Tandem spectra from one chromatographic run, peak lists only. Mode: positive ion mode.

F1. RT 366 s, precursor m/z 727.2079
<peaks>
59.0608; 117
59.0704; 31
119.0857; 6
337.1011; 19
337.1260; 10
337.2362; 14
560.7915; 6
645.3726; 13
668.4877; 13
681.4697; 27
682.4554; 41
682.4777; 20
727.2074; 999
</peaks>

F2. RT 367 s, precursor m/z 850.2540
<peaks>
207.0312; 10
221.0838; 11
223.0636; 30
266.9994; 35
281.0511; 78
297.0812; 29
341.0172; 83
355.0697; 335
371.1007; 228
415.0357; 11
429.0879; 122
445.1203; 147
503.1026; 42
519.1395; 31
577.1323; 22
593.1622; 7
790.4960; 52
815.2156; 123
850.2504; 999
</peaks>

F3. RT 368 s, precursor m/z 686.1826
<peaks>
207.0318; 61
223.0629; 127
266.9990; 79
281.0504; 314
297.0818; 119
341.0187; 54
355.0701; 763
371.1013; 437
373.0810; 47
429.0884; 161
447.1005; 20
669.1547; 42
686.1813; 999
</peaks>

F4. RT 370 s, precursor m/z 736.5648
<peaks>
265.2563; 7
294.2850; 22
346.0221; 11
469.8076; 15
470.3052; 7
516.5098; 56
516.5330; 15
516.5585; 13
534.5243; 91
551.5080; 12
579.5309; 21
645.0422; 9
696.4669; 27
707.0226; 67
707.5262; 21
734.2042; 5
734.2556; 5
736.5628; 999
</peaks>

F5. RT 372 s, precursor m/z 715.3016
<peaks>
177.1270; 138
429.0802; 430
579.5214; 999
</peaks>

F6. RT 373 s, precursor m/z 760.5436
<peaks>
184.0757; 34
579.5331; 426
579.5607; 98
579.5961; 49
580.5092; 55
580.5375; 310
580.5717; 24
696.4613; 40
717.0311; 95
760.5453; 999
</peaks>

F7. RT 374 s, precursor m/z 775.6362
<peaks>
184.0735; 194
195.0034; 51
581.5410; 21
717.5902; 999
775.6455; 169
</peaks>

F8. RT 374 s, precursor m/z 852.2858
<peaks>
223.0607; 121
266.9993; 155
281.0524; 234
282.0488; 106
283.0493; 130
297.0836; 102
341.0168; 300
342.0197; 87
343.0184; 172
355.0699; 999
356.0714; 506
357.0663; 689
371.1009; 596
372.1032; 332
373.1008; 466
429.0875; 265
430.0958; 114
431.0873; 324
445.1211; 240
446.1180; 209
447.1214; 313
503.1061; 81
505.1088; 93
521.1462; 71
579.1270; 119
579.5311; 154
792.5100; 126
817.2092; 886
</peaks>

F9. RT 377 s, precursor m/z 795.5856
<peaks>
262.0506; 233
579.5349; 999
778.5582; 143
</peaks>

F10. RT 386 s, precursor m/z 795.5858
<peaks>
579.5351; 999
778.5604; 174
795.5877; 153
</peaks>

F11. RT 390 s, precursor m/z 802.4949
<peaks>
445.2016; 231
463.2060; 27
532.2336; 353
550.2386; 27
579.5329; 54
715.4570; 741
742.5671; 27
749.4311; 24
749.4617; 19
802.4919; 999
</peaks>

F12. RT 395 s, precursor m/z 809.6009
<peaks>
579.5333; 999
721.4830; 37
722.4778; 377
792.5742; 215
</peaks>

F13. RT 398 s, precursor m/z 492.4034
<peaks>
60.0836; 30
102.1282; 999
149.0222; 38
251.0461; 64
307.1080; 93
363.1704; 268
391.2831; 36
419.2351; 188
475.2966; 327
492.4050; 669
</peaks>

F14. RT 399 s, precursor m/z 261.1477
<peaks>
85.1049; 122
98.9755; 999
99.9776; 265
101.0093; 35
136.0553; 49
140.0012; 267
141.0048; 155
141.0139; 29
141.0431; 70
145.1071; 34
158.9927; 106
159.0330; 245
159.9112; 53
159.9933; 40
160.0021; 170
160.0354; 305
177.0736; 65
200.0618; 40
200.9322; 30
200.9822; 59
201.0601; 141
201.0905; 40
217.1041; 93
219.0739; 41
219.1162; 62
220.0529; 54
244.1246; 142
261.1497; 31
</peaks>

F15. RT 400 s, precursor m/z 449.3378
<peaks>
59.0617; 288
102.1281; 7
149.0185; 20
350.3452; 46
366.2002; 12
369.2826; 9
389.0016; 22
449.3438; 999
</peaks>

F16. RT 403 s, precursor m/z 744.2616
<peaks>
221.0711; 41
223.0609; 41
226.9831; 21
266.9926; 90
269.0017; 23
281.0522; 162
341.0023; 153
341.0222; 433
355.0708; 974
371.0938; 491
371.1234; 80
425.3135; 114
429.0931; 999
445.1131; 349
519.1287; 94
619.0756; 137
667.1276; 178
667.1604; 178
682.7281; 288
684.1506; 72
704.0839; 110
709.5099; 220
</peaks>

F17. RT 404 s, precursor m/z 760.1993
<peaks>
207.0322; 22
223.0631; 61
266.9990; 79
281.0510; 93
297.0813; 27
341.0167; 127
355.0701; 454
371.1008; 500
373.0812; 12
429.0881; 191
445.1185; 201
447.0988; 13
760.2016; 999
</peaks>

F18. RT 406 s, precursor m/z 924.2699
<peaks>
207.0318; 11
221.0841; 14
223.0630; 24
266.9989; 38
281.0508; 75
297.0822; 23
341.0172; 108
355.0701; 303
371.1013; 289
415.0370; 13
429.0889; 259
445.1201; 184
503.1062; 46
519.1399; 40
577.1250; 11
593.1576; 8
651.1455; 17
667.1766; 7
873.2013; 9
889.2332; 177
921.3197; 8
924.2694; 999
</peaks>

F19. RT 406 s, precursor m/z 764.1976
<peaks>
355.0713; 22
357.0686; 46
358.0685; 21
372.0996; 21
373.0998; 50
374.1002; 20
579.5345; 999
764.1999; 246
</peaks>

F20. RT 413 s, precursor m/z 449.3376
<peaks>
59.0625; 516
348.1696; 27
449.3419; 999
</peaks>

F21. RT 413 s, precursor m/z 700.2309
<peaks>
120.9648; 30
207.0295; 30
223.0660; 37
267.0017; 39
281.0554; 122
297.0901; 30
326.9950; 25
341.0158; 129
355.0607; 157
371.1026; 201
429.0803; 60
445.1232; 79
580.5384; 843
593.1755; 60
601.5118; 114
601.5255; 26
602.5168; 999
700.2346; 333
</peaks>

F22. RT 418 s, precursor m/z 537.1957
<peaks>
73.0498; 33
147.0647; 185
148.0655; 64
149.0453; 23
207.0297; 27
221.0817; 94
222.0803; 58
223.0622; 31
224.0646; 28
265.0158; 39
266.0150; 45
281.0492; 906
282.0512; 999
282.2852; 20
298.0842; 40
326.9614; 114
327.9677; 188
341.0225; 71
342.0175; 156
415.0340; 133
416.0391; 418
458.8798; 20
503.1035; 21
504.1069; 750
520.1383; 542
535.4451; 30
</peaks>

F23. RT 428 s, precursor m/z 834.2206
<peaks>
221.0826; 6
223.0597; 29
266.9930; 55
281.0505; 63
297.0745; 28
341.0213; 71
355.0706; 231
357.0827; 8
371.1004; 238
429.0846; 122
429.1083; 20
431.0849; 9
445.1189; 127
503.1065; 16
503.1204; 9
519.1304; 13
579.1097; 11
723.0865; 9
774.4237; 27
774.4576; 28
774.4884; 6
834.2237; 999
</peaks>

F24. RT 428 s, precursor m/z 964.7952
<peaks>
413.2674; 174
574.5159; 999
964.7946; 509
</peaks>

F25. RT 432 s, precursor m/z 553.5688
<peaks>
252.2685; 29
253.2723; 30
264.2689; 352
265.2720; 376
282.2791; 47
283.2825; 51
505.5186; 31
517.5182; 103
535.5289; 999
</peaks>

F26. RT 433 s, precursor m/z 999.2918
<peaks>
207.0314; 6
221.0845; 10
223.0627; 12
266.9980; 22
267.9993; 9
281.0503; 57
282.0516; 23
297.0825; 12
341.0170; 56
342.0176; 32
355.0695; 155
356.0701; 93
371.1009; 162
372.1011; 100
415.0371; 10
429.0876; 109
430.0893; 86
445.1197; 96
446.1205; 79
503.1060; 51
504.1082; 54
519.1400; 15
520.1407; 17
726.1639; 7
742.1964; 7
948.2185; 10
964.2511; 163
999.2879; 999
</peaks>

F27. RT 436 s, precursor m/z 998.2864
<peaks>
207.0319; 7
221.0836; 12
223.0633; 14
266.9987; 24
281.0514; 68
297.0825; 15
341.0177; 72
355.0702; 204
371.1010; 221
415.0366; 13
429.0882; 171
445.1203; 142
503.1076; 89
519.1383; 29
593.1558; 7
651.1478; 5
725.1630; 8
741.1976; 8
947.2225; 9
963.2486; 155
995.0978; 7
998.2891; 999
</peaks>

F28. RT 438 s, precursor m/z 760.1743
<peaks>
184.0720; 74
253.2562; 33
267.0042; 27
355.0821; 34
371.1041; 51
429.0837; 54
445.2183; 137
468.7752; 25
490.2581; 22
492.3424; 465
579.5398; 999
603.8943; 139
625.4299; 99
628.2444; 122
628.2787; 134
671.3036; 141
671.3262; 34
671.3568; 32
715.4540; 235
717.4708; 79
739.0265; 239
758.1030; 45
758.4839; 77
758.5078; 79
</peaks>

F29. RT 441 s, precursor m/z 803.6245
<peaks>
225.0977; 31
301.1378; 23
411.9502; 44
413.2672; 999
579.5368; 375
580.5200; 34
702.5640; 24
744.5045; 22
764.5215; 40
764.6090; 31
772.0452; 40
772.5492; 61
803.6208; 173
</peaks>

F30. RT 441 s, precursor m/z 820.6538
<peaks>
184.0733; 108
760.5017; 39
762.5989; 999
820.6551; 215
</peaks>

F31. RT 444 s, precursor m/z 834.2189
<peaks>
207.0314; 11
223.0619; 34
266.9978; 38
281.0514; 74
297.0818; 26
341.0170; 56
355.0695; 267
371.1012; 279
429.0879; 96
445.1196; 113
447.0975; 13
503.1068; 7
774.4791; 7
834.2201; 999
</peaks>

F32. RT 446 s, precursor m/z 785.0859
<peaks>
146.9810; 172
579.5344; 194
580.5388; 200
601.5153; 445
602.5187; 510
725.5093; 685
726.5115; 999
783.0800; 65
785.0841; 632
</peaks>

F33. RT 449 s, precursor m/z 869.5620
<peaks>
579.5291; 14
601.5168; 51
725.5073; 103
784.5792; 619
825.5729; 17
869.5598; 999
</peaks>

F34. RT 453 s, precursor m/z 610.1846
<peaks>
73.0475; 15
147.0654; 27
221.0841; 122
266.9990; 119
281.0508; 133
326.9656; 24
355.0704; 622
371.1024; 23
400.9851; 75
415.0356; 55
489.0575; 26
577.1251; 29
610.1848; 999
</peaks>

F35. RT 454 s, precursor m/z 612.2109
<peaks>
73.0481; 36
147.0650; 50
221.0834; 198
222.0847; 65
223.0819; 99
266.9979; 175
268.0001; 69
268.9969; 138
281.0510; 155
282.0508; 77
283.0488; 148
326.9698; 21
328.9624; 35
355.0702; 572
356.0697; 384
357.0686; 999
373.0980; 31
400.9848; 42
401.9863; 39
402.9839; 132
415.0374; 30
416.0371; 25
417.0348; 93
491.0536; 61
579.1254; 73
595.1578; 26
610.2306; 27
</peaks>

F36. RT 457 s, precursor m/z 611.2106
<peaks>
73.0490; 28
147.0653; 55
148.0640; 21
221.0826; 185
222.0854; 123
267.0005; 167
267.9992; 116
281.0521; 153
282.0508; 162
326.9603; 20
327.9668; 25
355.0679; 780
356.0702; 999
371.1032; 22
372.0968; 26
400.9846; 81
401.9839; 93
415.0365; 45
416.0401; 79
489.0527; 24
490.0541; 48
578.1281; 64
594.1581; 25
609.2298; 24
</peaks>

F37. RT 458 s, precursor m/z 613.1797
<peaks>
221.0843; 22
222.0855; 24
223.0800; 20
266.9981; 33
268.0023; 24
268.9941; 20
269.0067; 7
269.9922; 7
281.0443; 10
282.0578; 27
283.0484; 24
284.0525; 8
328.9786; 8
355.0703; 54
355.0973; 14
356.0692; 105
357.0706; 137
358.0692; 156
372.1156; 9
374.0947; 9
401.9763; 7
402.9780; 17
403.9824; 9
417.0370; 16
492.0756; 8
580.1283; 31
596.1645; 10
613.1833; 999
</peaks>

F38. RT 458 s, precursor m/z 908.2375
<peaks>
147.0688; 13
223.0635; 21
266.9984; 9
267.0067; 15
281.0496; 29
281.0645; 19
341.0197; 73
355.0668; 177
355.0916; 9
371.1010; 190
371.1320; 16
429.0919; 52
429.1154; 29
445.1219; 150
503.0998; 37
699.2674; 29
804.4817; 39
848.5218; 32
877.0614; 16
886.5948; 8
908.2424; 999
</peaks>

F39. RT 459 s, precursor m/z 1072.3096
<peaks>
207.0323; 6
221.0833; 13
223.0626; 11
266.9979; 22
281.0508; 61
295.1032; 6
297.0815; 13
341.0173; 63
355.0704; 223
371.1011; 203
415.0357; 14
429.0889; 154
445.1206; 156
503.1082; 78
519.1367; 32
577.1273; 23
593.1594; 7
667.1785; 6
799.1807; 8
815.2183; 10
1021.2407; 15
1037.2693; 183
1068.8763; 9
1072.3068; 999
</peaks>

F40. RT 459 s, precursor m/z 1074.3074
<peaks>
266.9989; 13
281.0507; 35
282.0507; 12
283.0470; 10
341.0175; 33
342.0183; 15
343.0162; 14
355.0700; 111
356.0705; 51
357.0681; 50
371.1025; 102
372.1025; 46
373.0986; 47
429.0893; 62
430.0900; 37
431.0871; 46
445.1200; 62
446.1200; 36
447.1185; 40
503.1064; 28
504.1075; 19
505.1061; 26
519.1404; 10
521.1357; 10
579.1270; 9
1023.2413; 13
1039.2726; 160
1074.3076; 999
</peaks>

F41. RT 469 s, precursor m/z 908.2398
<peaks>
207.0322; 6
223.0625; 19
266.9981; 28
281.0513; 64
297.0834; 23
299.0612; 7
341.0176; 74
355.0696; 217
371.1011; 226
415.0388; 8
429.0892; 108
445.1194; 165
447.0956; 6
503.1092; 21
519.1371; 34
521.1191; 11
908.2386; 999
</peaks>

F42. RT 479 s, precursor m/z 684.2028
<peaks>
73.0485; 5
147.0655; 12
207.0323; 22
221.0844; 37
266.9994; 18
281.0511; 28
295.1016; 7
341.0179; 154
355.0701; 90
400.9837; 19
429.0891; 230
475.0023; 5
489.0549; 7
684.2009; 999
</peaks>

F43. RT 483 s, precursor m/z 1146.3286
<peaks>
221.0833; 10
223.0628; 6
266.9981; 15
281.0506; 41
295.1029; 6
297.0816; 8
341.0173; 45
355.0697; 147
371.1010; 140
415.0356; 9
429.0883; 131
445.1191; 110
503.1070; 48
519.1379; 23
577.1257; 13
651.1435; 7
741.1920; 6
873.1992; 6
889.2327; 8
1095.2596; 13
1111.2898; 152
1142.6600; 8
1146.3256; 999
</peaks>

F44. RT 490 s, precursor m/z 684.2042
<peaks>
73.0480; 6
147.0649; 12
207.0330; 21
221.0834; 44
266.9985; 22
281.0505; 29
295.1017; 10
324.9883; 6
341.0177; 152
355.0694; 99
400.9825; 18
429.0878; 238
445.1216; 7
475.0071; 7
489.0532; 8
682.0160; 7
684.2015; 999
</peaks>

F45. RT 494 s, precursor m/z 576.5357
<peaks>
102.1244; 17
133.0817; 19
233.1963; 15
277.2169; 37
345.0843; 12
386.8871; 20
447.2717; 7
480.7659; 22
516.8482; 23
559.3815; 236
576.5349; 999
</peaks>

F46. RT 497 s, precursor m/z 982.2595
<peaks>
223.0629; 11
266.9979; 21
281.0511; 41
297.0784; 13
341.0167; 49
355.0701; 155
371.1012; 170
415.0359; 7
429.0883; 81
445.1178; 125
503.1053; 17
519.1382; 24
595.1377; 6
982.2570; 999
</peaks>

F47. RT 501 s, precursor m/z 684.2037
<peaks>
73.0476; 6
147.0654; 14
207.0309; 25
221.0829; 38
266.9981; 21
281.0492; 34
295.1032; 11
341.0173; 172
355.0702; 113
400.9918; 11
429.0892; 256
489.0583; 10
580.5388; 20
682.0150; 7
684.2037; 999
</peaks>

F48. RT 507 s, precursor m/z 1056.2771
<peaks>
267.0011; 16
281.0505; 29
297.0818; 7
341.0168; 43
355.0699; 113
371.1004; 150
415.0324; 6
429.0876; 74
445.1178; 102
503.1073; 15
519.1413; 18
1056.2766; 999
</peaks>

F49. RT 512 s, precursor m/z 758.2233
<peaks>
147.0649; 15
207.0300; 14
221.0837; 32
266.9982; 8
281.0501; 159
295.1013; 8
326.9663; 14
341.0173; 73
355.0695; 52
415.0360; 49
429.0886; 82
503.1052; 130
741.1937; 6
755.8062; 6
758.2205; 999
</peaks>

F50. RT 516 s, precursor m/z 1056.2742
<peaks>
223.0630; 6
266.9984; 15
281.0507; 29
297.0831; 9
341.0176; 43
355.0693; 131
371.1013; 163
415.0358; 6
429.0893; 77
445.1172; 120
503.1090; 18
519.1381; 28
593.1603; 5
1056.2753; 999
</peaks>

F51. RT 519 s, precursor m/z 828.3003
<peaks>
88.1129; 384
177.1281; 27
219.1685; 39
243.0766; 39
351.1345; 44
590.4046; 35
646.4528; 15
646.4744; 15
743.4685; 32
828.2985; 999
</peaks>

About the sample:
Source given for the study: Homo sapiens
Data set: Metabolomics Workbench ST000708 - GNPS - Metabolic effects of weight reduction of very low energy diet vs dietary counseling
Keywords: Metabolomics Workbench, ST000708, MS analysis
